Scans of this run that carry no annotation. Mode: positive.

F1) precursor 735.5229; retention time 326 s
[735.400] 2
[735.523] 100

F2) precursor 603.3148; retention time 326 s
[81.028] 1
[117.086] 1
[175.132] 1
[186.122] 2
[215.145] 1
[233.175] 1
[365.128] 1
[389.250] 1
[447.287] 1
[483.363] 2
[484.368] 1
[523.421] 1
[603.315] 100

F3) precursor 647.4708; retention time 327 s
[337.105] 2
[527.397] 1
[645.434] 1
[647.471] 100

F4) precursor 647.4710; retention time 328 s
[337.103] 3
[527.393] 1
[647.470] 100

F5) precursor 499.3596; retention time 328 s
[496.341] 1
[497.322] 3
[497.368] 4
[499.361] 100

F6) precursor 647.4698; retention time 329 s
[85.094] 1
[117.089] 1
[133.084] 1
[177.105] 1
[249.181] 1
[309.279] 2
[317.194] 1
[337.105] 10
[338.107] 2
[363.140] 1
[503.308] 1
[527.391] 4
[528.378] 1
[567.374] 1
[567.444] 2
[568.456] 1
[644.398] 2
[644.448] 2
[644.515] 1
[644.838] 1
[645.326] 1
[645.441] 1
[647.470] 100

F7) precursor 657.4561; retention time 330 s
[89.055] 1
[139.070] 1
[180.862] 1
[263.187] 1
[343.005] 1
[471.341] 1
[579.347] 1
[581.329] 2
[604.408] 1
[637.505] 1
[653.489] 1
[654.441] 1
[654.511] 1
[654.550] 1
[655.459] 2
[655.503] 1
[657.455] 100

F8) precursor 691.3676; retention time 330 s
[133.081] 1
[265.179] 1
[571.417] 3
[611.422] 1
[611.464] 1
[687.504] 1
[688.505] 2
[689.392] 1
[689.455] 1
[689.513] 1
[691.367] 100

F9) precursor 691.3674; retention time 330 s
[89.055] 1
[97.095] 1
[133.083] 1
[327.195] 1
[571.420] 4
[572.425] 1
[611.464] 2
[612.483] 1
[687.499] 1
[688.377] 1
[688.501] 1
[688.941] 1
[689.434] 1
[689.488] 2
[691.367] 100

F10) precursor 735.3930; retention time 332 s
[89.052] 1
[133.082] 1
[183.193] 1
[199.132] 1
[261.109] 1
[279.196] 1
[311.302] 1
[339.185] 1
[383.311] 1
[419.307] 1
[421.234] 1
[438.294] 1
[483.381] 1
[561.373] 1
[603.428] 1
[615.447] 4
[616.452] 1
[633.475] 1
[634.464] 1
[653.092] 1
[655.500] 1
[700.784] 1
[701.395] 1
[731.205] 1
[731.447] 2
[731.525] 5
[732.471] 1
[732.529] 4
[733.459] 1
[733.514] 3
[735.394] 100

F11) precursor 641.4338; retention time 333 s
[117.086] 2
[118.087] 2
[141.160] 1
[202.113] 1
[209.156] 1
[217.104] 2
[221.144] 1
[233.168] 1
[244.152] 1
[263.179] 1
[267.174] 1
[273.696] 1
[275.089] 1
[277.100] 2
[297.201] 1
[302.193] 2
[325.195] 3
[327.142] 1
[331.202] 1
[333.261] 1
[337.106] 2
[441.239] 1
[447.298] 1
[497.191] 1
[503.295] 2
[533.343] 1
[595.485] 1
[614.692] 1
[628.871] 1
[638.503] 2
[638.615] 3
[639.413] 3
[639.454] 3
[639.515] 1
[641.435] 100

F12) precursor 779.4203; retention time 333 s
[133.085] 2
[140.092] 1
[178.122] 1
[184.074] 1
[213.145] 1
[231.158] 1
[239.081] 1
[320.148] 1
[337.106] 3
[347.194] 1
[357.071] 1
[371.225] 1
[421.275] 1
[438.290] 1
[465.245] 1
[466.331] 1
[467.327] 1
[511.354] 1
[542.817] 1
[617.349] 1
[619.438] 1
[659.467] 1
[660.482] 1
[678.491] 3
[679.484] 1
[679.634] 1
[699.526] 1
[700.530] 1
[775.554] 6
[776.144] 1
[776.470] 2
[776.557] 5
[776.960] 1
[777.493] 1
[777.564] 7
[779.420] 100

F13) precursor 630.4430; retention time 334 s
[81.024] 9
[115.073] 17
[117.087] 37
[157.101] 40
[157.120] 13
[175.133] 26
[185.115] 9
[186.124] 100
[206.136] 12
[215.144] 43
[233.174] 28
[244.166] 39
[272.174] 7
[273.186] 19
[291.215] 8
[293.196] 8
[302.200] 11
[331.207] 11
[331.250] 7
[389.253] 16
[425.387] 10
[443.386] 9
[447.306] 11
[448.299] 10
[503.325] 7
[505.341] 20
[561.359] 10
[563.373] 7
[619.408] 9
[620.443] 7
[621.416] 18
[622.418] 9
[627.415] 19
[628.410] 12
[628.474] 11
[630.440] 11

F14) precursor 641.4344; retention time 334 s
[117.089] 2
[124.995] 1
[134.087] 2
[154.118] 1
[157.096] 1
[169.020] 2
[175.115] 2
[195.149] 2
[205.157] 1
[217.108] 2
[257.075] 1
[274.190] 2
[325.193] 4
[337.109] 5
[441.221] 1
[456.823] 1
[468.384] 2
[477.037] 1
[487.360] 2
[503.305] 2
[504.310] 3
[513.291] 2
[524.409] 1
[551.924] 2
[552.348] 1
[638.400] 2
[638.452] 1
[638.506] 3
[638.859] 2
[638.974] 2
[639.376] 3
[639.419] 5
[639.467] 7
[639.518] 3
[639.893] 1
[641.435] 100

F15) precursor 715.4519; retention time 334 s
[101.057] 4
[133.076] 5
[144.071] 5
[213.106] 5
[220.154] 5
[231.132] 4
[275.128] 4
[311.296] 16
[361.199] 4
[381.140] 4
[392.219] 4
[403.244] 6
[415.254] 5
[426.121] 5
[461.308] 10
[499.392] 4
[554.863] 5
[557.358] 5
[596.145] 6
[633.450] 31
[634.452] 11
[641.443] 4
[671.430] 6
[677.416] 7
[711.412] 7
[711.459] 6
[711.539] 31
[712.425] 7
[712.540] 53
[712.631] 5
[712.971] 19
[713.414] 9
[713.524] 21
[715.451] 100

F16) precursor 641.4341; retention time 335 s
[139.110] 2
[151.107] 2
[171.014] 2
[174.127] 2
[175.132] 3
[215.148] 2
[232.120] 2
[233.176] 2
[267.169] 2
[311.301] 5
[312.295] 2
[325.196] 8
[327.199] 2
[337.107] 5
[371.241] 3
[397.283] 2
[434.227] 2
[459.294] 2
[487.361] 2
[503.288] 3
[505.331] 2
[551.562] 2
[564.385] 2
[630.440] 2
[633.976] 2
[638.453] 2
[638.614] 2
[638.894] 2
[639.449] 8
[639.526] 2
[639.888] 2
[641.437] 100

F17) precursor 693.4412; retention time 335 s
[89.056] 10
[93.064] 3
[101.090] 4
[124.079] 4
[133.098] 4
[151.104] 4
[213.145] 4
[233.076] 3
[233.130] 3
[238.175] 4
[262.139] 3
[263.237] 3
[311.301] 5
[327.219] 4
[337.106] 11
[361.264] 3
[377.291] 3
[377.312] 3
[381.177] 4
[516.333] 4
[519.313] 4
[563.366] 4
[578.015] 4
[592.278] 4
[659.462] 4
[665.641] 4
[679.042] 3
[689.502] 8
[689.896] 5
[690.492] 12
[690.565] 4
[690.967] 5
[691.364] 20
[691.445] 18
[691.508] 5
[693.437] 100

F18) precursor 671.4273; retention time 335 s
[136.116] 2
[155.092] 2
[175.129] 2
[261.108] 2
[283.269] 2
[311.291] 4
[321.234] 2
[325.194] 3
[357.152] 2
[366.134] 4
[380.028] 2
[393.201] 3
[407.331] 2
[441.214] 3
[485.355] 3
[496.329] 2
[569.646] 2
[581.325] 2
[589.427] 5
[667.446] 2
[667.510] 5
[667.932] 3
[668.141] 2
[668.382] 5
[668.442] 4
[668.519] 14
[668.629] 2
[668.953] 5
[669.387] 2
[669.460] 9
[669.525] 7
[669.652] 2
[669.891] 4
[671.429] 100

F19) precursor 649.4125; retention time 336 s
[87.040] 3
[108.081] 2
[117.089] 4
[133.084] 3
[175.129] 2
[291.204] 2
[311.292] 9
[337.105] 72
[338.105] 11
[339.138] 2
[449.288] 3
[509.879] 2
[645.874] 2
[646.385] 2
[646.455] 7
[647.352] 3
[647.415] 7
[647.456] 7
[649.416] 100

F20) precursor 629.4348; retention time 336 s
[81.025] 9
[108.082] 3
[113.131] 4
[115.071] 19
[117.088] 14
[137.107] 4
[156.095] 8
[157.104] 3
[157.121] 4
[173.111] 4
[175.128] 5
[176.136] 4
[177.111] 4
[185.115] 24
[186.124] 6
[214.138] 8
[215.147] 4
[231.158] 5
[233.172] 3
[243.157] 7
[244.161] 3
[244.184] 4
[272.177] 3
[311.187] 5
[311.293] 15
[329.191] 4
[331.224] 4
[360.256] 3
[387.234] 4
[563.381] 4
[626.411] 9
[626.479] 4
[626.917] 3
[627.400] 100
[627.480] 7
[627.907] 64

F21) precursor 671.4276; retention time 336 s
[101.102] 8
[133.080] 5
[191.113] 6
[217.103] 8
[224.135] 7
[233.041] 6
[233.171] 6
[243.108] 6
[245.125] 6
[247.031] 6
[292.212] 7
[311.296] 16
[337.094] 6
[337.133] 9
[343.252] 6
[349.898] 7
[359.171] 6
[371.232] 9
[461.332] 6
[467.325] 6
[504.831] 6
[527.290] 6
[615.243] 6
[629.413] 7
[651.439] 7
[667.422] 7
[667.505] 15
[667.773] 6
[668.394] 20
[668.450] 15
[668.514] 61
[668.598] 6
[668.969] 7
[669.523] 21
[669.915] 10
[671.427] 100

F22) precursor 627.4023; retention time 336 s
[81.023] 4
[115.068] 3
[117.086] 6
[137.132] 3
[156.090] 8
[173.078] 4
[173.118] 3
[175.128] 3
[185.114] 25
[186.118] 7
[206.142] 3
[214.134] 7
[227.226] 3
[231.160] 3
[233.173] 4
[242.153] 3
[243.156] 4
[272.183] 4
[273.187] 3
[311.180] 3
[311.292] 4
[313.199] 3
[342.206] 3
[355.063] 3
[387.233] 5
[427.301] 3
[445.279] 3
[542.022] 3
[623.011] 3
[624.032] 53
[624.381] 4
[624.497] 6
[625.041] 8
[625.393] 7
[625.474] 7
[627.401] 100

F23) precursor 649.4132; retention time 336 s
[108.081] 3
[117.088] 6
[175.132] 4
[279.991] 3
[337.105] 100
[338.112] 12
[365.139] 3
[577.318] 3
[646.474] 5
[647.418] 4
[647.482] 3
[649.411] 21

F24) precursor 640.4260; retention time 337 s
[108.080] 4
[139.110] 5
[157.100] 5
[183.215] 4
[266.104] 4
[283.263] 4
[295.231] 5
[308.177] 5
[309.190] 4
[311.289] 6
[317.182] 4
[325.201] 14
[337.106] 16
[371.047] 7
[371.740] 4
[397.275] 4
[407.303] 5
[472.963] 4
[487.379] 4
[538.704] 4
[582.758] 5
[637.339] 6
[637.400] 8
[637.459] 10
[637.499] 16
[638.353] 10
[638.399] 7
[638.483] 7
[638.526] 4
[638.604] 4
[640.425] 100

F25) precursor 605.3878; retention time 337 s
[85.093] 2
[87.039] 8
[117.086] 2
[137.105] 2
[143.107] 2
[175.130] 2
[183.208] 1
[185.117] 2
[204.163] 2
[214.166] 1
[233.172] 3
[261.106] 3
[311.295] 8
[337.098] 1
[349.267] 2
[365.133] 5
[407.365] 3
[411.360] 2
[425.336] 1
[439.484] 1
[443.364] 2
[520.293] 1
[553.999] 2
[574.387] 2
[575.572] 2
[597.358] 1
[601.458] 2
[602.423] 2
[602.474] 4
[602.516] 2
[602.909] 2
[602.956] 2
[603.417] 7
[603.485] 2
[605.387] 100

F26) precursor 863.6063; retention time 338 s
[97.095] 1
[133.084] 2
[137.092] 1
[163.062] 1
[213.136] 1
[221.136] 1
[228.155] 1
[267.192] 1
[337.109] 1
[399.106] 1
[402.265] 1
[421.228] 1
[443.373] 1
[478.247] 1
[497.337] 1
[631.526] 1
[673.370] 2
[676.442] 1
[722.425] 1
[722.670] 1
[754.672] 1
[774.396] 1
[788.550] 1
[817.768] 1
[842.626] 1
[842.789] 1
[844.005] 1
[846.737] 1
[848.578] 1
[859.535] 2
[859.609] 1
[859.662] 2
[860.589] 1
[860.652] 1
[861.607] 2
[863.605] 100

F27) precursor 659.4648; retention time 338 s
[81.027] 34
[87.037] 27
[99.078] 20
[115.074] 23
[117.088] 100
[118.089] 19
[157.102] 50
[175.118] 19
[186.120] 68
[215.143] 77
[233.168] 44
[234.164] 21
[235.181] 26
[244.166] 24
[251.183] 22
[257.184] 19
[273.185] 19
[277.070] 20
[313.200] 19
[389.258] 25
[435.202] 20
[445.324] 19
[448.295] 23
[505.336] 36
[561.362] 19
[563.377] 34
[621.411] 41
[656.381] 20
[656.420] 19
[656.537] 46
[657.414] 23
[657.463] 51
[657.487] 49
[659.462] 62

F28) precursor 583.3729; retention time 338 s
[89.056] 6
[108.082] 6
[126.087] 5
[126.104] 6
[141.099] 6
[158.092] 7
[167.105] 6
[175.100] 6
[197.108] 6
[201.161] 5
[222.120] 5
[255.220] 5
[265.141] 11
[275.085] 5
[283.146] 5
[295.238] 6
[296.187] 5
[309.806] 5
[312.291] 9
[335.218] 5
[349.155] 6
[365.144] 6
[447.320] 5
[478.265] 5
[509.287] 7
[517.421] 5
[545.424] 6
[558.009] 7
[559.267] 7
[563.452] 5
[579.899] 5
[580.414] 7
[580.609] 6
[581.380] 10
[581.433] 8
[583.376] 100

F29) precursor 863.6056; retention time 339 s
[125.091] 1
[133.082] 1
[157.100] 1
[190.072] 1
[196.117] 1
[220.901] 1
[222.140] 1
[257.143] 1
[272.261] 1
[662.402] 1
[743.513] 1
[842.677] 1
[846.851] 1
[858.841] 1
[859.567] 1
[859.644] 2
[860.048] 1
[860.527] 1
[860.633] 2
[861.292] 1
[861.529] 1
[861.587] 3
[862.070] 1
[863.607] 100

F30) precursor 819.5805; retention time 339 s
[133.085] 1
[155.103] 1
[251.159] 1
[293.194] 1
[337.102] 1
[365.143] 1
[778.776] 1
[815.617] 1
[816.604] 1
[816.999] 1
[817.566] 2
[817.746] 1
[819.580] 100

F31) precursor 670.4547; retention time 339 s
[108.079] 1
[139.002] 1
[153.097] 1
[217.125] 2
[233.178] 1
[253.108] 1
[264.172] 1
[276.147] 1
[282.690] 1
[283.260] 1
[311.250] 2
[325.209] 3
[365.137] 5
[425.320] 1
[594.627] 2
[603.409] 2
[666.452] 2
[666.609] 1
[667.379] 2
[667.405] 2
[667.461] 8
[667.509] 14
[667.789] 4
[667.903] 2
[667.972] 2
[668.368] 2
[668.450] 4
[668.502] 4
[668.559] 2
[670.454] 100

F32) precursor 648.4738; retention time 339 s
[87.037] 5
[99.072] 7
[108.082] 24
[115.072] 6
[117.087] 28
[118.092] 8
[137.104] 24
[157.119] 11
[166.126] 24
[175.131] 32
[176.095] 3
[195.148] 10
[204.152] 22
[205.155] 5
[231.157] 4
[233.173] 19
[249.147] 4
[262.197] 5
[283.138] 3
[291.217] 11
[335.148] 3
[337.056] 6
[337.103] 100
[338.109] 25
[345.181] 3
[349.257] 7
[351.221] 3
[423.368] 3
[453.239] 3
[483.354] 5
[577.313] 4
[645.367] 7
[645.487] 15
[646.430] 7
[646.493] 5

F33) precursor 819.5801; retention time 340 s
[149.058] 1
[337.104] 1
[365.137] 1
[815.491] 1
[815.564] 1
[815.626] 1
[816.507] 1
[816.640] 1
[817.496] 1
[817.546] 1
[817.596] 1
[818.078] 1
[819.580] 100

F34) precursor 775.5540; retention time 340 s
[337.104] 1
[772.514] 1
[773.528] 1
[773.573] 1
[775.554] 100

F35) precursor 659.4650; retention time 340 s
[81.026] 29
[117.088] 89
[133.083] 16
[157.100] 66
[159.139] 15
[171.097] 12
[175.130] 41
[185.112] 12
[186.123] 100
[206.139] 26
[215.145] 96
[233.174] 45
[244.164] 32
[273.186] 36
[291.222] 11
[302.207] 24
[313.199] 23
[331.206] 26
[389.250] 33
[401.214] 13
[418.796] 14
[445.271] 14
[447.293] 41
[503.328] 16
[505.329] 36
[506.333] 14
[507.339] 13
[561.359] 14
[563.375] 26
[564.384] 14
[619.412] 12
[621.423] 37
[656.442] 13
[656.482] 11
[657.445] 23
[657.508] 16

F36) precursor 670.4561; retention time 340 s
[117.087] 2
[146.092] 1
[151.107] 1
[169.015] 1
[186.123] 1
[197.008] 2
[215.031] 1
[244.165] 1
[284.271] 1
[312.271] 2
[313.175] 1
[329.159] 1
[345.280] 1
[365.137] 2
[365.173] 1
[366.134] 1
[399.286] 1
[401.216] 1
[447.280] 1
[447.326] 1
[457.281] 1
[515.398] 1
[623.922] 1
[662.830] 1
[666.471] 1
[667.117] 1
[667.420] 4
[667.462] 6
[667.501] 4
[667.790] 2
[668.123] 2
[668.377] 1
[668.446] 2
[668.517] 3
[668.578] 1
[670.455] 100

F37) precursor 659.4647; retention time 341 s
[81.025] 43
[81.065] 9
[87.041] 12
[99.074] 15
[101.091] 25
[115.073] 12
[117.087] 92
[157.100] 68
[175.132] 61
[186.121] 100
[215.145] 92
[233.172] 38
[235.157] 16
[244.167] 49
[255.152] 15
[264.181] 11
[273.185] 52
[291.214] 11
[302.209] 16
[331.210] 18
[371.241] 12
[389.250] 45
[445.265] 10
[447.290] 33
[448.304] 18
[503.323] 13
[505.329] 39
[563.375] 18
[619.411] 9
[621.416] 26
[622.420] 10
[643.448] 10
[656.412] 12
[657.388] 10
[657.451] 23
[657.491] 42

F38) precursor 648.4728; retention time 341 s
[87.040] 9
[99.077] 6
[101.091] 9
[108.082] 31
[115.071] 17
[117.088] 29
[137.104] 24
[157.118] 9
[159.137] 3
[166.125] 13
[173.123] 4
[175.131] 51
[176.134] 3
[195.145] 7
[204.154] 13
[233.174] 23
[262.195] 5
[291.213] 12
[309.229] 7
[337.105] 100
[338.106] 14
[349.258] 3
[367.274] 6
[425.310] 4
[645.489] 8
[646.417] 4
[646.484] 7

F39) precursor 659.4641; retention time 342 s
[81.027] 15
[99.076] 26
[101.091] 11
[115.073] 30
[117.087] 60
[133.081] 9
[157.099] 22
[157.122] 12
[175.132] 32
[177.115] 16
[185.113] 25
[186.122] 100
[214.140] 11
[215.144] 42
[233.174] 15
[235.162] 10
[243.154] 8
[244.166] 37
[273.189] 20
[291.215] 10
[302.706] 8
[369.222] 8
[387.233] 24
[389.252] 22
[390.252] 9
[447.296] 30
[448.291] 8
[503.313] 14
[505.335] 18
[563.375] 15
[603.414] 8
[619.399] 13
[621.417] 18
[656.428] 10
[657.425] 16
[657.488] 26

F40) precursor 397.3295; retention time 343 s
[83.075] 1
[95.084] 1
[107.081] 1
[111.127] 1
[133.958] 1
[147.114] 1
[157.095] 1
[158.011] 1
[162.997] 1
[164.144] 1
[167.100] 1
[189.131] 1
[189.169] 1
[199.071] 1
[207.206] 1
[225.190] 1
[227.160] 1
[247.238] 1
[256.211] 1
[265.134] 1
[285.217] 1
[295.152] 1
[299.284] 1
[310.351] 1
[312.276] 1
[331.307] 1
[335.185] 1
[367.341] 1
[377.349] 1
[395.364] 6
[397.328] 100

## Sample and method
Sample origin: Homo sapiens
Instrument: maXis
Clinical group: healthy
Material: skin
Dataset: DrugMetabolism
